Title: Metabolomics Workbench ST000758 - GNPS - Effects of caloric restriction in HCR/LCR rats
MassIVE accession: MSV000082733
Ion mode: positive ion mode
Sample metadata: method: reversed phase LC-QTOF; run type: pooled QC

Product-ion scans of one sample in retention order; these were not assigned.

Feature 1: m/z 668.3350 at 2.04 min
104.1079:2;219.1783:3;489.2349:2;492.2758:3;539.1866:3;548.2968:6;595.2534:17;608.3223:100;651.3179:58

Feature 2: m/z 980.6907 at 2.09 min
377.1075:3;433.1611:5;473.2573:13;492.3365:20;492.3565:11;530.3585:15;532.3345:100;570.3462:3;767.4689:6;980.7004:62

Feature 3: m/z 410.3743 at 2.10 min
57.0722:3;59.0628:48;71.0871:3;113.1318:5;115.0744:5;121.0299:3;149.0234:83;151.0773:2;165.0905:3;165.1004:2;166.0916:2;167.0328:8;179.1046:4;261.1488:11;261.1694:3;279.1562:3;279.1643:6;304.2413:2;307.2149:2;352.3246:3;375.0717:2;375.3232:3;393.2293:40;393.3113:14;393.3415:3;410.3741:100

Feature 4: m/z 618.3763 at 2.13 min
88.1135:29;119.0859:1;531.2727:3;618.3765:100

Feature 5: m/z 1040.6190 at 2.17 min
492.3354:3;508.3738:8;509.3780:13;510.3523:100;532.2732:3;533.2790:4;534.2795:5;550.2999:2;551.3019:2;1040.6283:27

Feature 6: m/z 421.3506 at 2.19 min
89.0639:6;133.0853:48;239.1481:100;239.1685:15;275.0152:16;326.0388:23;358.3136:24;361.2156:56;379.2296:62;386.3441:6

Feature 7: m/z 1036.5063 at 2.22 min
119.0868:4;307.1172:2;397.2001:6;411.1825:3;531.2733:100;547.2675:2;548.2982:44;1036.5079:35

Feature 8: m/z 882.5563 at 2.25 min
119.0849:2;195.1217:30;350.3305:3;351.3271:3;352.3240:3;377.3234:53;394.3518:100;531.2767:8;532.2782:19;533.2797:24;548.2976:6;549.2994:8;550.3054:10;570.2228:2;626.4396:3;822.5305:4;822.5773:3;882.5521:11

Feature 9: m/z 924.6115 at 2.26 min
133.0882:2;195.1211:31;377.3252:64;394.3506:100;530.3667:4;531.2638:3;546.3373:3;546.3574:10;548.2930:3;569.2261:2;924.6179:9

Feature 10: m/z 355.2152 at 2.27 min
295.1936:100;313.2035:50;331.2139:5;355.2162:13

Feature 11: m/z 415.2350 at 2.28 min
295.1935:100;313.2044:46;331.2159:5;355.2139:24;373.2252:8

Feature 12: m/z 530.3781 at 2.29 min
104.1053:1;131.0065:1;161.0210:1;274.2709:3;291.2984:1;341.3076:11;347.3132:4;427.2849:1;469.7948:1;471.3039:32;513.4365:1;528.6829:1;530.3766:100

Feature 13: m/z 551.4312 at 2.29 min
119.0858:19;120.0884:13;133.0638:4;135.0777:2;184.0727:3;236.1561:5;237.1660:7;238.1669:9;265.1321:3;279.1216:6;295.1937:100;309.1303:5;310.1268:5;313.2039:44;331.2126:4;413.1930:4;414.1953:7;431.1685:4;533.2802:3;533.4576:3;534.2863:73;551.4321:88

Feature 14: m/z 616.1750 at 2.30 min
335.2279:1;336.2299:1;337.2267:2;338.2256:1;338.2399:1;428.7595:2;498.1390:1;557.1580:14;616.1726:100

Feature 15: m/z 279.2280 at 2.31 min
67.0569:2;81.0716:3;98.9761:100;116.9854:7;121.0274:3;149.0237:48;158.9966:56;159.0330:29;167.0324:3;177.0072:15;177.0455:9;201.0458:24;219.0200:7;219.0548:18;219.0910:4;237.0350:2;237.0629:5

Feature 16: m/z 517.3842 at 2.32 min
159.0820:1;215.1441:1;219.1278:1;223.0531:4;237.1443:15;239.1609:5;241.0690:1;271.2028:1;295.1980:1;297.1266:1;301.1935:1;301.2177:6;303.2234:4;321.2399:4;369.1593:1;397.2259:3;405.1240:14;433.1039:1;455.2264:1;457.1678:3;458.2820:1;461.1845:30;517.3827:100

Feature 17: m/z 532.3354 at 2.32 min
104.1097:15;118.0890:7;119.0857:97;120.0888:35;133.0645:21;134.0687:6;161.0196:5;236.1514:6;243.0936:11;263.1278:4;264.1222:8;307.1075:6;308.1107:6;397.1978:7;398.2153:20;403.2372:7;411.1846:6;412.1769:10;435.3620:6;472.1569:8;472.2259:6;472.3027:6;473.2575:38;473.3120:54;473.3435:9;479.3574:8;515.3601:7;532.3360:100

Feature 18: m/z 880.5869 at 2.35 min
104.1090:3;119.0872:3;133.0690:3;151.0934:7;235.1483:3;333.2997:16;350.3264:17;397.1992:6;487.2912:3;524.3551:4;524.3731:22;525.3815:8;531.2759:88;546.3553:7;548.2926:25;548.3126:6;548.3537:3;562.3084:6;562.3577:3;598.2903:3;623.3492:13;624.3345:15;624.3706:4;818.5427:17;819.5640:10;820.5587:100;844.5810:6;880.5903:33

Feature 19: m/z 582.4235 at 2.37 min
104.1069:2;184.0727:10;506.3580:6;524.3694:100;582.4233:11

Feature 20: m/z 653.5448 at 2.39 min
59.0627:9;123.0936:3;125.0111:1;184.0717:5;186.0816:5;487.2727:1;524.1810:2;524.3633:11;524.3810:2;525.3767:3;547.3397:1;556.4394:1;580.2133:2;580.2347:3;633.4320:1;633.4577:1;636.2654:1;636.3063:13;651.4180:2;653.5426:100

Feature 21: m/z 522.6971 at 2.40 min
86.0947:2;104.1074:20;125.0007:9;184.0733:100;258.1098:6;339.2901:9;341.2942:6;504.3420:38

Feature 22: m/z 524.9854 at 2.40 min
60.0827:2;86.0979:6;104.1083:22;105.1111:2;125.0003:8;166.0636:2;184.0737:100;185.0762:10;258.1096:3;341.3045:5;342.3100:2;506.3596:26;507.3639:17

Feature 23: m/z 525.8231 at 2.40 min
86.0982:5;104.1085:23;105.1110:5;125.0002:9;166.0630:2;184.0736:100;185.0766:29;258.1113:2;341.3037:2;342.3080:6;448.2913:3;507.3636:46;523.6934:4

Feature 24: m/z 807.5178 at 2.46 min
104.1085:2;184.0748:6;185.0675:2;463.2433:1;506.3580:2;507.3573:3;523.6564:2;524.3680:17;525.3039:2;525.3656:11;544.3493:2;544.8311:2;545.3478:3;545.8523:4;546.3386:5;546.3604:9;547.3665:2;643.4621:2;687.4258:5;687.4672:4;687.4809:3;687.5202:2;705.4797:2;747.5082:2;747.5912:1;789.4800:1;789.5118:1;807.5275:100

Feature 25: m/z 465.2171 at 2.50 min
119.0854:6;131.0862:3;143.0846:2;145.1046:2;165.0462:4;197.0720:3;205.1016:2;207.1198:2;220.1228:38;223.1466:19;225.0672:8;235.1476:100;237.1637:27;251.1404:2;281.1071:7;299.1194:7;313.1322:7;321.2143:2;331.1450:84;347.3176:2;361.2016:4;403.2132:3;405.2222:3;430.3326:2;465.2190:18

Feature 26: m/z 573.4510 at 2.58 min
104.1079:1;146.9798:1;279.2361:1;296.2285:1;300.1511:1;385.3391:1;453.1784:1;459.3485:1;459.3631:1;471.2438:2;513.3038:4;513.3402:2;514.3036:13;519.4243:3;520.4813:2;537.4172:3;555.4324:5;555.4501:8;556.3265:3;571.6168:5;573.4514:100

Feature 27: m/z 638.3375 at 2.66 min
337.0229:9;338.0270:4;393.0861:7;394.0903:5;469.1155:2;470.1218:4;525.1780:9;526.1827:27;581.2406:15;582.2457:100;621.3077:7

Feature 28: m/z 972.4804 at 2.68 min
525.1783:2;581.2415:17;637.3038:100;638.3058:4;654.3307:27;972.4813:17

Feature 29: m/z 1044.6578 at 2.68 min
195.1218:22;391.3405:47;408.3025:3;408.3683:100;525.1783:2;581.2390:12;637.3043:43;654.3300:13;659.2991:2;974.9283:12;974.9674:2;975.4220:3;975.9241:4;984.5226:6;984.5480:2;1044.6628:17

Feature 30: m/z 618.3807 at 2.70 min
88.0783:1;88.1130:43;119.0874:4;337.2310:9;337.2921:5;338.2335:5;339.2514:12;340.2577:6;531.2787:9;531.3001:2;559.1585:6;583.3232:2;616.4833:1;618.3814:100

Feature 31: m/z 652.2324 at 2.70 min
184.0678:5;579.2224:10;617.5123:2;635.2870:100;635.3282:2;643.3052:5

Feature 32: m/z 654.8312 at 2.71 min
337.0229:9;393.0853:9;469.1165:5;525.1782:25;526.1824:2;581.2403:74;582.2455:11;637.3016:100;638.3089:29

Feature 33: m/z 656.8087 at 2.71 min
337.0237:2;338.0250:2;525.1786:2;526.1808:4;527.1837:10;581.2416:4;582.2448:10;583.2477:43;637.3012:5;638.3130:3;639.3101:100;640.3114:5

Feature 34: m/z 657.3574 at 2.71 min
527.1881:3;528.1880:6;581.2410:2;582.2469:2;583.2466:12;584.2506:32;637.3036:5;638.3043:4;639.3124:5;640.3132:100

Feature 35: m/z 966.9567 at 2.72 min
277.2154:3;330.2619:5;330.3363:8;525.1776:8;581.2383:19;637.3036:100;638.2952:5;639.3289:4;643.3105:18;654.3224:5;654.3368:6;654.3483:4;655.3278:3;656.3254:3;659.2961:6;661.3119:7;661.3482:4;735.2789:10;958.4484:12;966.9701:61

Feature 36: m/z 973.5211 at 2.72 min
525.1791:3;581.2419:20;582.2432:14;583.2495:3;637.3046:100;638.3079:84;639.3090:25;654.3286:25;655.3345:20;656.3370:6

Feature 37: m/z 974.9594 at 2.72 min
337.2936:5;338.2942:2;525.1825:5;526.1843:2;581.2390:16;582.2509:10;583.2475:5;637.3044:100;638.3102:42;639.3091:33;640.3173:14;641.3149:4;643.3204:5;644.3287:4;654.3279:15;655.3375:8;656.3350:6;657.3420:3;659.2833:44;660.2894:2;662.3290:4;966.4543:3;974.9590:50

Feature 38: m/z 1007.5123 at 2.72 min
88.1127:5;354.3365:9;369.3029:9;370.3087:8;371.2975:2;525.1757:3;581.2437:10;637.3029:100;638.3085:16;654.3314:18;655.3144:2;659.2900:5;724.4095:53;724.4601:3;736.2766:3;887.6503:3;945.4875:5;947.5117:25;965.5098:4;990.6018:5;990.6459:10;1007.5248:21

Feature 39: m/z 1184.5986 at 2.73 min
119.0857:3;397.1990:6;411.1778:3;531.2733:100;548.2971:8;637.3025:16;654.3306:6;1184.5975:41

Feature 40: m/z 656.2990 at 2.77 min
526.1815:3;527.1836:6;582.2443:9;583.2457:33;638.3033:6;639.3091:100

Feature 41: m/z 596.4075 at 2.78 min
137.0598:23;141.0177:3;161.0604:3;194.0658:3;203.0695:2;279.2281:5;403.3564:100;417.3702:2;427.3583:5;468.3625:6;525.3563:2;525.4664:6;536.2793:8;536.3705:4;542.4661:3;543.3661:26;543.4744:22;561.4861:75;578.4915:8;579.3884:4;579.4946:23

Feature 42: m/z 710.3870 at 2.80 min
74.0956:4;102.1315:3;107.0736:2;151.0936:2;303.2888:4;320.3192:6;337.0152:7;347.3161:12;364.3432:14;391.2875:6;581.2213:4;581.2382:11;650.1295:3;650.1501:3;650.4264:4;710.3895:100

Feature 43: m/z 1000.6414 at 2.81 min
151.0966:39;346.2312:5;347.3140:45;364.3423:100;453.3643:3;531.2809:15;581.2485:3;616.1771:13;637.2905:3;637.3098:19;774.3162:4;940.5638:2;1000.6398:56

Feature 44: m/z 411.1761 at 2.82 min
97.0621:3;133.0655:48;149.0251:62;150.0238:38;293.1811:16;394.2340:56;394.2739:19;394.2971:19;394.3419:6;411.1786:100

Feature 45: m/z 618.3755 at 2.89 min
88.0770:2;88.1124:41;119.0862:1;263.1250:2;337.2323:2;338.2406:1;397.1986:1;531.2751:8;618.3745:100

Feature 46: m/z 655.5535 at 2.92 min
59.0626:3;337.0222:2;525.1787:3;526.1822:8;581.2432:6;582.2437:35;638.3077:100;655.5591:24

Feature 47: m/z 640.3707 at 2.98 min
102.1283:23;165.0924:2;250.1755:1;279.2358:1;297.2317:1;307.2662:1;343.2887:1;421.4028:1;429.3782:1;433.3942:1;445.3652:2;463.3846:1;511.1927:2;525.3799:1;543.0775:23;543.2639:1;569.4954:1;587.5005:8;595.5149:1;599.1382:10;605.3418:1;605.5089:12;620.4728:1;622.4748:1;623.3081:5;623.3984:1;623.5291:11;640.3716:100

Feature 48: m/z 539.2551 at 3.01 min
88.1142:1;91.0570:1;107.0484:5;117.0743:1;131.0883:4;144.0569:2;159.0788:21;175.0140:10;213.0131:4;224.1696:1;231.0824:7;253.1204:1;330.9209:3;373.0911:2;404.2143:2;418.9519:2;468.4057:4;483.1534:2;483.1916:8;504.3715:2;504.4213:6;521.3767:1;522.4148:18;539.2490:100

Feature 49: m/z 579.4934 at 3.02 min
123.1191:1;245.2213:6;279.2296:2;391.3981:5;519.3372:29;525.4630:8;559.4927:10;561.4709:10;561.4905:32;579.4958:100

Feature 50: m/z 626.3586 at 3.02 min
88.1137:20;167.0766:2;339.2553:5;433.3607:27;609.2900:5;609.3701:4;609.3959:25;609.4694:4;619.4989:9;626.3530:100

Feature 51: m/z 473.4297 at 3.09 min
74.1092:1;88.0770:4;88.1135:67;306.1931:3;343.0842:3;473.4355:100
